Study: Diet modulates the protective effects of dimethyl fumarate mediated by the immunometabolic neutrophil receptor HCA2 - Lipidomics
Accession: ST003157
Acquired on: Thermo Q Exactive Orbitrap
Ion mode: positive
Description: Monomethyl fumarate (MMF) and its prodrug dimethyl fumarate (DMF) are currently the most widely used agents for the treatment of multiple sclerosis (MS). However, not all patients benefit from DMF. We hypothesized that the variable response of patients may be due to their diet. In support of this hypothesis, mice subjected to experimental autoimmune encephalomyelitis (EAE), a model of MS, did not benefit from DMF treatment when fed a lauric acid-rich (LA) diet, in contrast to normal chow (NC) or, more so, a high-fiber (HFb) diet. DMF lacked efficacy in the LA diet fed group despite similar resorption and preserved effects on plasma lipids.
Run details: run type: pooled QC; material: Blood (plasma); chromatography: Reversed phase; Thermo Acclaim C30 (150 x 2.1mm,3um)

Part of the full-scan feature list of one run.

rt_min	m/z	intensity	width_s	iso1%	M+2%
1.28	814.947	9.3e6	14	85	-
1.28	1523.806	9.1e6	6	-	-
1.28	1111.599	6.5e6	11	-	-
1.28	964.030	5.8e6	11	-	-
1.28	994.030	5.7e6	13	-	-
1.28	683.372	5.4e6	13	-	-
1.28	1551.859	5.2e6	14	76	-
1.28	563.983	4.9e6	13	-	-
1.28	569.310	4.8e6	12	-	-
1.28	543.983	4.7e6	17	-	-
1.28	613.335	3.3e6	11	-	-
1.28	1595.886	2.8e6	17	-	-
1.28	903.500	2.7e6	14	-	-
1.30	1347.704	1.2e7	8	59	-
1.30	1243.677	1.2e7	13	63	-
1.30	1391.730	1.2e7	8	89	-
1.30	1331.729	1.1e7	11	58	-
1.30	1199.651	1.1e7	13	92	-
1.30	1375.755	1.1e7	13	73	-
1.30	1259.651	1.1e7	8	84	-
1.30	963.528	1.0e7	11	-	-
1.30	1287.703	1.0e7	11	78	-
1.30	1479.781	9.7e6	8	68	-
1.30	1463.805	9.5e6	11	65	-
1.30	1215.625	7.9e6	8	61	-
1.30	1507.834	7.5e6	12	-	-
1.30	1171.599	7.5e6	11	85	-
1.30	1127.576	6.9e6	8	-	-
1.30	1567.833	6.7e6	11	-	-
1.30	589.307	6.3e6	13	-	-
1.30	1611.860	5.6e6	11	-	-
1.30	785.409	5.3e6	11	-	-
1.30	859.474	5.0e6	11	-	-
1.30	829.434	5.0e6	13	-	-
1.30	873.460	4.9e6	11	-	-
1.30	710.395	2.6e6	11	-	-
1.34	793.435	1.1e7	13	-	-
1.34	807.460	9.3e6	14	-	-
1.34	836.959	5.7e6	16	124	-
1.34	653.331	4.3e6	8	-	-
1.34	881.488	3.9e6	17	-	-
1.34	534.633	3.3e6	13	-	-
1.34	551.332	2.9e6	17	-	-
1.34	305.154	2.8e6	11	-	-
1.42	527.992	4.6e6	8	-	-
1.42	395.266	2.4e6	11	-	-
1.42	353.024	2.1e6	8	-	-
1.47	315.077	3.6e6	25	-	-
1.47	480.274	3.1e6	8	-	-
1.47	462.264	2.8e6	8	-	-
1.47	498.285	2.2e6	8	44	-
1.47	471.185	2.0e6	10	-	-
1.47	346.007	1.8e6	23	-	-
1.51	427.264	7.7e6	16	23	-
1.51	293.096	2.5e6	16	-	-
1.51	443.237	2.3e6	11	29	-
1.51	302.017	1.6e6	20	-	-
1.51	369.261	8.9e5	9	-	-
1.51	864.547	8.5e5	11	75	-
1.56	504.168	5.3e6	9	28	35
1.56	250.176	1.0e6	11	-	-
1.56	779.332	8.3e5	11	50	-
1.56	497.146	7.1e5	11	-	-
1.56	842.534	5.6e5	15	120	-
1.56	317.053	4.6e5	30	-	-
1.56	887.060	4.1e5	12	-	-
1.56	531.126	3.3e5	10	-	-
1.56	909.578	3.3e5	14	-	-
1.56	412.243	3.1e5	8	-	-
1.56	726.023	2.7e5	25	-	-
1.56	711.061	2.4e5	14	-	-
1.56	425.133	2.3e5	8	-	-
1.59	490.194	2.4e6	13	24	68
1.59	501.286	2.2e6	10	25	-
1.59	353.227	2.0e6	15	19	-
1.59	439.275	1.9e6	14	-	-
1.59	512.331	1.9e6	10	37	-
1.59	321.240	1.3e6	10	16	-
1.59	495.149	1.2e6	11	-	-
1.59	467.269	1.1e6	13	37	-
1.59	464.280	1.0e6	10	-	-
1.59	335.146	7.9e5	12	-	-
1.59	279.092	7.7e5	8	-	-
1.59	302.148	6.2e5	12	-	-
1.59	511.123	5.3e5	8	-	-
1.59	456.329	4.4e5	10	-	-
1.59	799.008	4.0e5	10	-	-
1.59	277.214	4.0e5	17	-	-
1.59	771.481	4.0e5	14	51	-
1.59	310.233	3.9e5	10	-	-
1.59	513.120	3.6e5	8	-	-
1.59	704.041	3.2e5	37	-	-
1.59	873.333	3.0e5	12	-	-
1.59	863.535	2.9e5	18	-	-
1.59	533.123	2.6e5	7	-	-
1.59	705.297	2.6e5	7	-	-
1.59	528.167	2.2e5	8	-	-
1.59	656.422	2.1e5	11	-	-
1.62	289.105	1.2e6	10	21	-
1.62	389.154	1.2e6	10	24	-
1.62	369.201	6.9e5	17	-	-
1.62	405.128	6.4e5	10	-	-
1.62	536.331	5.9e5	23	-	-
1.62	295.224	5.3e5	17	29	-
1.62	587.151	4.7e5	11	-	-
1.62	534.314	3.9e5	13	-	-
1.62	821.023	3.6e5	10	105	-
1.62	552.326	3.4e5	12	-	-
1.62	871.335	3.3e5	15	-	-
1.62	482.290	2.9e5	12	-	-
1.62	425.248	2.7e5	9	-	-
1.62	763.973	2.5e5	23	-	-
1.65	586.189	7.4e5	13	30	-
1.65	603.125	5.9e5	13	21	96
1.65	301.096	5.1e5	9	-	-
1.65	589.148	4.7e5	11	-	-
1.65	620.169	4.6e5	11	-	-
1.65	264.194	3.6e5	9	-	-
1.65	518.320	3.5e5	13	-	-
1.65	720.008	3.0e5	32	-	-
1.65	776.997	2.7e5	10	66	-
1.68	582.196	2.5e6	13	28	82
1.68	538.347	7.7e5	10	28	-
1.68	316.163	6.0e5	9	-	-
1.68	607.119	3.2e5	11	-	-
1.68	741.991	2.5e5	27	-	-
1.68	618.172	2.4e5	11	-	-
1.68	410.287	2.2e5	9	-	-
1.68	471.264	2.1e5	11	-	-
1.72	761.322	4.5e5	14	47	42
1.72	754.476	4.4e5	23	-	-
1.72	368.277	4.3e5	10	-	-
1.72	734.384	3.9e5	12	-	-
1.72	769.443	3.3e5	17	45	-
1.72	611.312	3.0e5	12	-	-
1.72	303.120	2.9e5	10	-	-
1.72	453.164	2.3e5	7	-	-
1.72	537.335	2.3e5	18	-	-
1.72	415.209	2.3e5	10	-	-
1.75	344.277	3.0e6	10	21	-
1.75	409.253	2.2e6	12	30	-
1.75	425.227	1.8e6	12	21	6
1.75	343.293	7.0e5	8	-	-
1.75	560.330	5.0e5	24	38	-
1.75	542.318	4.7e5	10	-	-
1.75	365.275	4.0e5	8	-	-
1.75	513.274	3.4e5	10	-	-
1.75	584.330	2.8e5	12	-	-
1.75	278.207	2.6e5	10	-	-
1.75	698.025	2.5e5	32	58	-
1.75	739.340	2.3e5	10	-	-
1.75	676.043	2.2e5	22	-	-
1.75	963.593	2.2e5	10	-	-
1.75	856.042	2.1e5	13	-	-
1.77	379.128	1.3e6	10	33	-
1.77	358.198	1.0e6	10	25	-
1.77	272.256	6.7e5	8	-	-
1.77	877.554	3.3e5	23	82	-
1.77	650.419	2.9e5	21	-	-
1.77	411.269	2.6e5	18	-	-
1.79	462.255	3.6e6	11	23	3
1.79	478.229	1.7e6	11	19	-
1.79	676.195	1.2e6	13	33	52
1.79	674.198	1.0e6	13	26	-
1.79	753.471	7.8e5	23	-	-
1.79	422.263	7.0e5	9	20	-
1.79	403.182	3.9e5	11	-	-
1.79	709.121	2.5e5	10	-	-
1.79	304.297	2.5e5	13	-	-
1.79	697.124	2.4e5	9	-	-
1.82	355.260	3.7e5	9	30	-
1.82	848.368	2.3e5	13	-	-
1.85	540.362	6.5e5	11	26	-
1.85	679.434	4.7e5	37	57	-
1.85	394.292	2.8e5	10	-	-
1.85	833.528	2.5e5	17	-	-
1.85	922.587	2.4e5	16	-	-
1.85	635.744	2.2e5	22	-	-
1.87	370.292	1.1e6	12	22	-
1.87	879.063	4.0e5	18	-	-
1.87	901.077	3.4e5	17	58	-
1.87	337.232	3.2e5	12	-	-
1.87	834.536	3.1e5	21	-	-
1.90	466.289	6.9e5	11	22	-
1.90	813.025	2.3e5	29	-	-
1.93	351.190	9.8e5	12	29	10
1.93	415.201	3.3e5	10	-	-
1.97	335.216	2.2e6	12	23	-
1.97	768.197	4.5e5	13	30	64
1.97	413.284	3.9e5	11	21	-
1.97	766.199	3.4e5	13	29	-
1.99	439.274	2.0e6	10	-	-
1.99	396.308	3.4e5	12	-	-
2.11	305.245	6.2e5	11	21	-
2.11	536.331	4.5e5	12	27	-
2.11	756.952	2.7e5	40	-	-
2.11	716.375	2.3e5	11	58	-
2.14	514.288	3.5e5	22	35	-
2.14	493.309	3.5e5	18	-	-
2.14	588.302	3.2e5	11	-	-
